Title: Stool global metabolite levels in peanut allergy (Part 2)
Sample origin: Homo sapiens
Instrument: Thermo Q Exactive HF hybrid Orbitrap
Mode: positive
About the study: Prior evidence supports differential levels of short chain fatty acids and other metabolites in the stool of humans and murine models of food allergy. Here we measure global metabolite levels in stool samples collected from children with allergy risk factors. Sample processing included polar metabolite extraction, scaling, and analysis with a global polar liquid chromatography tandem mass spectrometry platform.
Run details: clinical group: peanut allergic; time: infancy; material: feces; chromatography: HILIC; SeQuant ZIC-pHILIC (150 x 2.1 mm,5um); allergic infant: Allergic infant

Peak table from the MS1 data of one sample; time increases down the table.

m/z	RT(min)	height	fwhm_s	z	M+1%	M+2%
147.6339	11.71	3.9e5	10	-	-	-
148.4893	11.71	3.8e5	10	-	-	-
264.1951	11.71	3.2e5	11	-	-	-
171.1134	11.71	2.2e5	19	-	-	-
147.6677	11.71	2.0e5	16	-	-	-
202.0701	11.71	1.9e5	17	-	-	-
90.0919	11.71	1.9e5	24	-	-	-
152.1286	11.71	1.8e5	17	-	-	-
227.1032	11.71	1.5e5	8	-	-	-
265.1412	11.71	1.2e5	6	-	-	-
86.3663	11.71	1.2e5	10	-	-	-
121.7876	11.71	1.1e5	19	-	-	-
288.1174	11.74	5.3e5	14	1	11	-
245.1121	11.74	4.1e5	13	1	11	-
252.0715	11.74	2.9e5	14	-	-	-
171.1496	11.74	2.2e5	14	-	-	-
161.0930	11.74	1.9e5	10	-	-	-
292.0864	11.74	1.8e5	11	-	-	-
148.4552	11.74	1.8e5	16	-	-	-
227.1014	11.74	1.7e5	14	-	-	-
136.0639	11.74	1.2e5	9	-	-	-
295.1156	11.74	1.1e5	10	-	-	-
148.0337	11.74	1.1e5	9	-	-	-
263.1035	11.74	1.1e5	14	-	-	-
105.0428	11.74	1.1e5	6	-	-	-
118.1090	11.74	1.1e5	10	-	-	-
222.0794	11.74	1.0e5	9	-	-	-
288.1202	11.77	3.7e5	14	1	16	-
265.1150	11.77	3.5e5	17	-	-	-
280.1022	11.77	1.9e5	13	-	-	-
175.1505	11.77	1.9e5	10	-	-	-
150.0763	11.77	1.7e5	7	-	-	-
85.0292	11.77	1.6e5	11	-	-	-
72.0452	11.77	1.6e5	10	-	-	-
92.0598	11.77	1.5e5	10	-	-	-
203.1762	11.77	1.3e5	14	-	-	-
249.1070	11.79	5.6e5	15	1	10	-
176.1034	11.79	5.3e5	10	-	-	-
252.0739	11.79	2.7e5	13	-	-	-
90.0405	11.79	1.7e5	17	-	-	-
292.0832	11.79	1.7e5	14	-	-	-
134.0817	11.79	1.5e5	20	-	-	-
192.0237	11.79	1.4e5	16	-	-	-
295.1120	11.79	1.3e5	13	-	-	-
224.0580	11.79	1.0e5	12	-	-	-
440.6975	11.79	1.0e5	15	-	-	-
118.0626	11.82	5.8e5	9	-	-	-
247.0914	11.82	3.5e5	14	-	-	-
177.0588	11.82	3.2e5	14	-	-	-
128.0710	11.82	2.5e5	20	-	-	-
331.1961	11.82	1.8e5	12	-	-	-
148.1252	11.82	1.6e5	20	-	-	-
200.1767	11.82	1.3e5	6	-	-	-
103.0591	11.82	1.3e5	6	-	-	-
104.0516	11.85	3.9e5	11	-	-	-
247.0936	11.85	3.3e5	15	-	-	-
105.0681	11.85	2.8e5	13	-	-	-
131.0346	11.85	1.3e5	9	-	-	-
300.3419	11.87	5.1e5	9	-	-	-
97.9920	11.87	2.5e5	26	-	-	-
285.1184	11.87	1.8e5	18	-	-	-
126.0224	11.87	1.7e5	14	-	-	-
692.3517	11.87	1.7e5	24	-	-	-
103.8196	11.87	1.6e5	6	-	-	-
162.0764	11.87	1.3e5	7	-	-	-
119.0838	11.89	5.3e5	7	-	-	-
101.0796	11.89	4.8e5	17	-	-	-
329.1723	11.89	2.6e5	19	-	-	-
636.2325	11.89	2.4e5	14	1	53	-
142.0866	11.89	2.0e5	9	-	-	-
592.2427	11.89	2.0e5	16	-	-	-
346.6752	11.89	1.8e5	14	2	24	-
136.0493	11.89	1.7e5	6	-	-	-
68.0503	11.89	1.6e5	12	-	-	-
82.0658	11.89	1.6e5	14	-	-	-
315.1573	11.89	1.4e5	14	-	-	-
692.3435	11.91	2.1e5	27	1	62	-
128.0712	11.91	1.8e5	14	-	-	-
117.7836	11.91	1.5e5	17	-	-	-
118.3912	11.91	1.5e5	20	-	-	-
100.0943	11.91	1.3e5	12	-	-	-
178.0087	11.91	1.2e5	18	-	-	-
435.1896	11.94	4.6e5	25	-	-	-
134.0163	11.94	3.4e5	14	-	-	-
118.0996	11.94	3.3e5	17	-	-	-
211.1431	11.94	2.3e5	30	1	12	-
72.0816	11.94	1.9e5	22	-	-	-
118.0402	11.94	1.8e5	10	-	-	-
101.0416	11.94	1.7e5	12	-	-	-
104.0819	11.94	1.6e5	15	-	-	-
118.1027	11.94	1.5e5	9	-	-	-
178.0092	11.94	1.5e5	18	-	-	-
104.0898	11.94	1.4e5	18	-	-	-
100.0578	11.94	1.2e5	11	-	-	-
119.0840	11.97	5.9e5	9	-	-	-
117.7826	11.97	3.5e5	12	-	-	-
118.3920	11.97	2.9e5	9	-	-	-
329.1757	11.97	2.6e5	18	-	-	-
117.8068	11.97	1.5e5	12	-	-	-
135.0422	11.97	1.1e5	11	-	-	-
